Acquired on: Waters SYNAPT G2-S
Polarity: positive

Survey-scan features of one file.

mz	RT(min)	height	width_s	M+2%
742.3502	8.37	8.6e3	21	-
729.3619	8.37	7.0e3	12	-
647.3088	8.37	2.9e3	34	-
693.3466	8.37	2.8e3	74	-
752.3572	8.37	2.7e3	39	-
781.3594	8.37	2.5e3	39	-
784.3718	8.37	2.3e3	39	-
685.3372	8.37	2.2e3	56	-
802.3738	8.37	2.2e3	42	-
757.3715	8.37	2.1e3	35	-
683.3276	8.37	2.0e3	44	-
782.3735	8.37	2.0e3	51	-
748.3635	8.37	1.8e3	34	-
769.3669	8.37	1.8e3	30	-
545.2681	8.37	1.8e3	30	-
764.3943	8.37	1.6e3	47	-
316.2109	8.43	9.8e3	21	-
509.2656	8.43	6.8e3	12	-
637.3202	8.43	2.7e3	26	-
812.3929	8.43	2.4e3	42	-
697.3429	8.43	2.1e3	42	-
819.3842	8.43	1.8e3	39	-
643.3428	8.43	1.8e3	47	-
650.3412	8.43	1.6e3	39	-
667.3273	8.49	5.9e3	21	-
818.3948	8.49	4.2e3	60	-
800.3852	8.49	2.8e3	26	-
729.3476	8.49	2.7e3	86	-
632.3040	8.49	2.0e3	56	-
653.3387	8.49	1.9e3	21	-
779.3664	8.49	1.9e3	21	-
844.3955	8.49	1.9e3	44	-
728.8589	8.49	1.8e3	26	-
631.3247	8.57	4.3e3	51	-
555.2805	8.57	2.8e3	30	-
797.3743	8.57	2.6e3	39	-
680.3244	8.57	2.3e3	39	-
672.3265	8.57	2.2e3	60	-
773.3892	8.57	2.1e3	42	-
716.3312	8.57	2.0e3	30	-
801.3784	8.57	1.9e3	60	-
739.3525	8.57	1.9e3	30	-
837.4039	8.57	1.7e3	39	-
413.2643	8.57	1.5e3	42	-
728.3317	8.57	1.5e3	26	-
572.2899	8.57	1.4e3	47	-
736.3545	8.64	4.2e3	23	-
611.3075	8.64	3.4e3	98	-
836.4117	8.64	2.8e3	47	-
792.3734	8.64	2.6e3	30	-
848.3877	8.64	2.4e3	47	-
663.3284	8.64	2.3e3	23	-
726.3522	8.64	2.3e3	55	-
799.4004	8.64	2.0e3	42	-
741.3697	8.64	2.0e3	35	-
544.2796	8.64	1.8e3	30	-
841.3785	8.64	1.7e3	30	-
674.3252	8.64	1.7e3	34	-
641.3089	8.72	4.7e3	23	-
766.3531	8.72	3.5e3	17	-
794.6502	8.72	3.1e3	17	-
629.3299	8.72	2.2e3	21	-
772.3614	8.72	2.2e3	56	-
771.3640	8.72	2.0e3	37	-
767.3670	8.72	1.9e3	17	-
790.3704	8.72	1.7e3	21	-
648.3381	8.78	4.1e3	74	-
733.3528	8.78	2.8e3	51	-
731.3434	8.78	2.4e3	26	-
808.3797	8.78	2.4e3	26	-
652.3228	8.78	1.6e3	21	-
718.3578	8.78	1.5e3	26	-
757.4005	8.87	9.0e3	17	-
687.3427	8.87	7.7e3	39	-
580.2999	8.87	7.0e3	30	-
773.3703	8.87	2.2e3	64	-
824.3846	8.87	2.1e3	35	-
648.3102	8.87	1.9e3	21	-
308.0898	8.93	7.3e3	12	-
684.3394	8.93	5.6e3	25	-
492.2581	8.93	4.1e3	30	-
704.3244	8.93	3.6e3	21	-
846.4153	8.93	2.4e3	47	-
589.2958	8.93	2.3e3	72	-
820.3735	8.93	2.2e3	55	-
690.3335	8.93	2.2e3	60	-
730.3427	8.93	1.8e3	56	-
716.3746	8.93	1.6e3	34	-
273.1665	8.99	9.6e3	21	-
702.3484	8.99	5.9e3	30	-
827.7504	8.99	5.5e3	42	-
694.9242	8.99	4.8e3	26	-
797.4075	8.99	4.8e3	30	-
684.2031	8.99	4.8e3	16	-
621.5646	8.99	4.8e3	26	-
702.4989	8.99	3.5e3	26	-
668.3290	8.99	3.0e3	44	-
616.3277	8.99	2.6e3	25	-
636.8274	8.99	2.5e3	39	-
775.3909	8.99	2.5e3	35	-
834.3960	8.99	2.2e3	68	-
810.3889	8.99	2.2e3	86	-
700.3656	8.99	2.1e3	16	-
301.0744	8.99	1.9e3	298	-
642.3301	9.07	9.1e3	21	-
546.7871	9.07	8.3e3	26	-
546.6202	9.07	7.9e3	18	-
709.6431	9.07	7.8e3	21	-
594.0535	9.07	7.8e3	30	-
658.8335	9.07	6.4e3	18	-
710.5019	9.07	6.2e3	30	-
642.4756	9.07	5.4e3	26	-
594.8052	9.07	5.0e3	34	-
695.3495	9.07	4.6e3	35	-
642.1880	9.07	4.6e3	18	-
668.3438	9.07	3.8e3	42	-
614.3084	9.07	3.5e3	39	-
695.2087	9.07	3.3e3	26	-
619.0632	9.07	3.2e3	30	-
705.3538	9.07	3.2e3	42	-
626.3221	9.07	3.0e3	21	-
715.3454	9.07	2.6e3	30	-
798.0734	9.07	2.5e3	21	-
596.3033	9.07	2.4e3	64	-
758.3757	9.07	2.3e3	39	-
734.3613	9.07	2.2e3	95	-
798.3853	9.07	2.1e3	42	-
756.3384	9.07	2.0e3	39	-
718.3717	9.07	1.9e3	25	-
686.3215	9.07	1.9e3	47	-
633.3006	9.07	1.6e3	47	-
670.7697	9.13	9.3e3	30	-
671.2018	9.13	7.9e3	23	-
619.3150	9.13	6.3e3	30	-
587.3009	9.13	6.2e3	17	-
642.6186	9.13	5.7e3	30	-
551.2861	9.13	5.0e3	30	-
782.4029	9.13	4.7e3	30	-
782.9016	9.13	3.9e3	42	-
587.0500	9.13	3.4e3	26	-
836.4135	9.13	3.3e3	25	-
707.7952	9.13	3.2e3	26	-
774.3777	9.13	2.8e3	30	-
632.3224	9.13	2.4e3	76	-
725.3512	9.13	2.3e3	25	-
751.3424	9.13	2.0e3	30	-
613.3137	9.13	1.9e3	42	-
706.3299	9.13	1.7e3	77	-
620.3370	9.13	1.6e3	51	-
729.3630	9.22	8.1e3	14	-
744.3534	9.22	2.6e3	25	-
754.3544	9.22	2.6e3	35	-
756.3574	9.22	2.3e3	93	-
782.3879	9.22	2.3e3	26	-
707.3335	9.22	1.9e3	81	-
790.4043	9.28	4.5e3	42	-
113.9639	9.28	4.2e3	310	-
840.3857	9.28	2.5e3	44	-
637.3263	9.28	2.4e3	39	-
764.3680	9.28	2.3e3	81	-
763.3512	9.28	2.2e3	34	-
612.3054	9.36	3.3e3	51	-
624.3102	9.43	4.8e3	16	-
680.3448	9.43	2.6e3	30	-
681.0648	9.49	4.3e3	30	-
706.3611	9.49	3.1e3	30	-
639.3242	9.57	8.4e3	13	-
757.0496	9.57	7.7e3	30	-
725.3634	9.57	5.7e3	21	-
607.3038	9.57	3.8e3	25	-
827.3993	9.57	3.2e3	55	-
684.3494	9.63	7.9e3	21	-
795.4039	9.63	5.5e3	30	-
799.4025	9.63	4.3e3	26	-
708.3670	9.72	9.6e3	13	-
737.3644	9.72	6.5e3	31	-
606.3177	9.72	5.4e3	21	-
731.3667	9.78	8.5e3	26	-
707.3529	9.78	8.4e3	31	-
825.3979	9.78	5.2e3	36	-
829.3924	9.78	4.8e3	45	-
775.3718	9.78	4.4e3	47	-
809.3910	9.87	1.0e4	22	-
786.3967	9.87	8.0e3	31	-
814.4033	9.87	8.0e3	26	-
840.7219	9.87	7.9e3	22	-
801.3872	9.87	7.4e3	17	-
841.4260	9.87	7.4e3	40	-
785.3946	9.94	8.5e3	31	-
756.8825	9.94	7.8e3	22	-
802.3918	9.94	7.0e3	53	-
796.3952	9.94	6.5e3	40	-
805.3909	9.94	6.1e3	52	-
608.3089	9.94	6.0e3	34	-
748.3684	9.94	5.7e3	31	-
825.9006	10.00	5.2e3	31	-
791.3998	10.00	5.0e3	58	-
800.3902	10.00	4.7e3	27	-
845.3972	10.00	3.9e3	52	-
783.8716	10.09	9.4e3	31	-
763.3955	10.09	8.8e3	18	-
843.6813	10.15	5.0e3	31	-
534.2473	10.39	8.3e3	22	-
458.2341	10.39	5.1e3	22	-
333.2205	10.39	4.3e3	22	-
658.3553	10.45	2.8e3	31	-
436.2496	10.45	2.3e3	22	-
446.2696	10.51	6.4e3	27	-
137.0418	10.51	3.0e3	34	-
378.1714	10.60	5.6e3	18	-
574.2144	10.60	4.0e3	31	-
412.2832	10.66	8.0e3	13	-
342.1722	10.66	7.3e3	27	-
462.4585	10.66	5.2e3	31	-
276.1256	10.66	4.3e3	36	-
199.1113	10.66	3.7e3	39	-
219.1170	10.66	3.6e3	31	-
252.1836	10.66	2.7e3	31	-
233.1320	10.66	2.5e3	31	-
222.1371	10.66	2.4e3	31	-
462.7471	10.66	2.3e3	36	-
206.1070	10.66	2.3e3	31	-
203.0843	10.66	2.2e3	31	-
173.0958	10.66	1.9e3	43	-
220.1229	10.66	1.8e3	31	-
247.1469	10.66	1.7e3	31	-
317.1608	10.66	1.7e3	31	-
168.0925	10.75	9.6e3	27	-
249.1630	10.75	9.5e3	31	-
328.1566	10.75	9.5e3	31	-
207.1161	10.75	8.0e3	22	-
463.2338	10.75	7.6e3	40	-
265.1941	10.75	7.6e3	48	-
185.0959	10.75	7.4e3	31	-
176.0619	10.75	7.2e3	27	-
281.2251	10.75	7.2e3	48	-
462.9351	10.75	7.2e3	18	-
406.2029	10.75	7.1e3	31	-
191.0851	10.75	7.0e3	31	-
192.0806	10.75	7.0e3	27	-
182.1069	10.75	7.0e3	27	-
356.1870	10.75	6.9e3	27	-
279.2093	10.75	6.7e3	53	-
196.1232	10.75	6.6e3	31	-
192.0921	10.75	6.6e3	23	-
163.0542	10.75	5.9e3	27	-
340.1566	10.75	5.8e3	40	-
189.0696	10.75	5.5e3	27	-
274.1100	10.75	5.0e3	34	-
139.0544	10.75	4.8e3	31	-
248.0946	10.75	4.7e3	31	-
208.1229	10.75	4.6e3	31	-
262.1103	10.75	4.4e3	34	-
127.0543	10.75	4.4e3	40	-
150.0463	10.75	4.2e3	31	-
187.1112	10.75	3.8e3	74	-
205.1005	10.75	3.3e3	27	-
126.0468	10.75	2.5e3	36	-
236.1521	10.75	2.2e3	36	-
236.0943	10.75	1.9e3	31	-
462.9539	10.81	8.5e3	18	-
462.9819	10.81	5.5e3	18	-
462.5878	10.81	4.4e3	34	-
462.8678	10.81	2.7e3	40	-
377.2431	10.81	2.6e3	18	-
429.2387	10.81	1.9e3	18	-
407.2031	10.90	5.9e3	16	-
570.2156	10.90	4.0e3	34	-
250.6097	10.90	4.0e3	31	-
500.2123	10.90	3.8e3	31	-
551.1987	10.90	3.1e3	25	-
673.2264	10.96	9.8e3	36	-
572.2159	10.96	6.6e3	16	-
576.2333	10.96	5.6e3	22	-
515.3112	10.96	5.6e3	30	-
538.2437	10.96	3.7e3	43	-
762.3957	10.96	3.2e3	25	-
501.2825	11.11	4.9e3	52	-
527.2962	11.17	9.8e3	18	-
494.2902	11.17	9.3e3	23	-
259.1684	11.17	8.7e3	27	-
133.1012	11.17	8.4e3	43	-
254.2000	11.17	7.9e3	27	-
247.1685	11.17	7.6e3	18	-
379.2977	11.17	7.5e3	65	-
269.1891	11.17	7.1e3	35	-
518.2509	11.17	6.8e3	22	-
299.1990	11.17	6.7e3	27	-
149.1326	11.17	6.5e3	39	-
135.1171	11.17	6.4e3	48	-
659.3368	11.17	5.6e3	34	-
514.3085	11.17	5.5e3	30	-
287.1991	11.17	5.4e3	39	-
107.0856	11.17	5.1e3	57	-
512.3028	11.17	5.0e3	48	-
191.1429	11.17	4.8e3	57	-
117.0699	11.17	4.6e3	66	-
233.1531	11.17	4.4e3	48	-
217.1582	11.17	4.4e3	57	-
163.1479	11.17	4.3e3	69	-
235.1685	11.17	4.1e3	34	-
473.2874	11.17	3.7e3	30	-
249.1839	11.17	3.6e3	78	-
201.1269	11.17	2.7e3	70	-
643.3436	11.26	9.6e3	23	-
267.1738	11.26	9.1e3	30	-
383.2924	11.26	8.6e3	14	-
459.3066	11.26	8.1e3	18	-
121.1013	11.26	6.8e3	44	-
441.2974	11.26	6.8e3	82	-
602.3396	11.26	6.2e3	14	-
311.2359	11.26	4.0e3	21	-
571.3231	11.32	6.0e3	39	-
391.2072	11.32	3.7e3	27	-
528.3274	11.32	3.7e3	43	-
302.1411	11.40	9.7e3	18	-
520.1997	11.40	8.8e3	13	-
368.1872	11.40	8.7e3	18	-
189.1634	11.40	7.8e3	53	-
472.3105	11.40	7.2e3	78	-
342.1723	11.40	7.0e3	18	-
409.2720	11.40	6.5e3	57	-
455.2766	11.40	4.8e3	34	-
283.2042	11.40	4.6e3	70	-
243.2100	11.40	4.4e3	30	-
449.2653	11.40	3.1e3	68	-
465.2135	11.40	2.9e3	47	-
205.1582	11.40	2.8e3	69	-
161.0960	11.40	2.1e3	109	-
525.3154	11.47	7.4e3	39	-
356.1872	11.47	7.1e3	18	-
510.3166	11.47	5.0e3	34	-
499.2944	11.47	4.5e3	43	-
405.2760	11.47	3.6e3	43	-
328.1564	11.53	1.0e4	21	-
500.3024	11.53	8.0e3	18	-
297.2206	11.53	7.4e3	13	-
221.1532	11.53	7.1e3	21	-
231.1739	11.53	6.2e3	47	-
577.2753	11.53	4.9e3	30	-
203.1429	11.53	4.8e3	48	-
229.1945	11.53	4.6e3	30	-
377.2820	11.53	4.2e3	61	-
109.1013	11.53	4.2e3	73	-
149.0962	11.53	2.8e3	43	-
451.2821	11.61	9.9e3	18	-
487.3382	11.61	7.8e3	21	-
363.3033	11.61	7.7e3	25	-
177.1636	11.61	4.7e3	43	-
191.1062	11.61	3.5e3	35	-
118.0656	11.61	2.3e3	34	-
427.2824	11.68	9.3e3	26	-
589.3343	11.68	8.7e3	25	-
451.3167	11.68	8.0e3	30	-
441.3329	11.68	6.8e3	56	-
524.3658	11.68	6.2e3	64	-
457.2921	11.68	5.6e3	61	-
439.2821	11.68	4.3e3	78	-
313.2726	11.68	4.3e3	74	-
582.3118	11.68	2.9e3	51	-
509.2857	11.76	9.1e3	55	-
391.2974	11.76	8.0e3	21	-
560.2594	11.76	7.2e3	34	-
572.2162	11.76	3.2e3	39	-
538.3479	11.82	8.7e3	39	-
289.2152	11.82	7.3e3	26	-
389.1914	11.82	5.6e3	26	-
627.3130	11.82	4.7e3	39	-
584.3271	11.91	9.4e3	51	-
445.3295	11.91	6.1e3	21	-
621.2973	11.91	4.5e3	56	-
563.2941	11.91	4.5e3	60	-
569.3055	11.91	4.5e3	26	-
595.2842	11.91	4.3e3	43	-
381.2764	11.91	4.3e3	48	-
537.2803	11.91	2.1e3	25	-
212.9699	11.97	9.7e3	44	-
611.3186	11.97	9.2e3	43	-
508.3015	11.97	7.7e3	107	-
527.3146	11.97	5.9e3	35	-
315.0526	11.97	5.2e3	39	-
513.3129	11.97	5.1e3	25	-
350.2529	11.97	4.2e3	21	-
645.3282	11.97	4.1e3	26	-
123.1170	11.97	3.6e3	60	-
196.9751	11.97	3.1e3	39	-
226.9857	11.97	2.4e3	30	-
100.9572	11.97	2.0e3	42	-
428.3199	12.03	7.2e3	39	-
598.3415	12.03	6.1e3	30	-
410.3120	12.03	4.4e3	73	-
194.9593	12.03	4.2e3	44	-
253.9962	12.03	3.4e3	44	-
496.3381	12.03	2.9e3	56	-
342.3073	12.11	9.3e3	42	-
279.0925	12.11	7.3e3	76	-
315.1943	12.11	4.6e3	34	-
361.1995	12.11	2.9e3	22	-
559.3165	12.11	2.5e3	34	-
308.0901	12.11	1.8e3	30	-
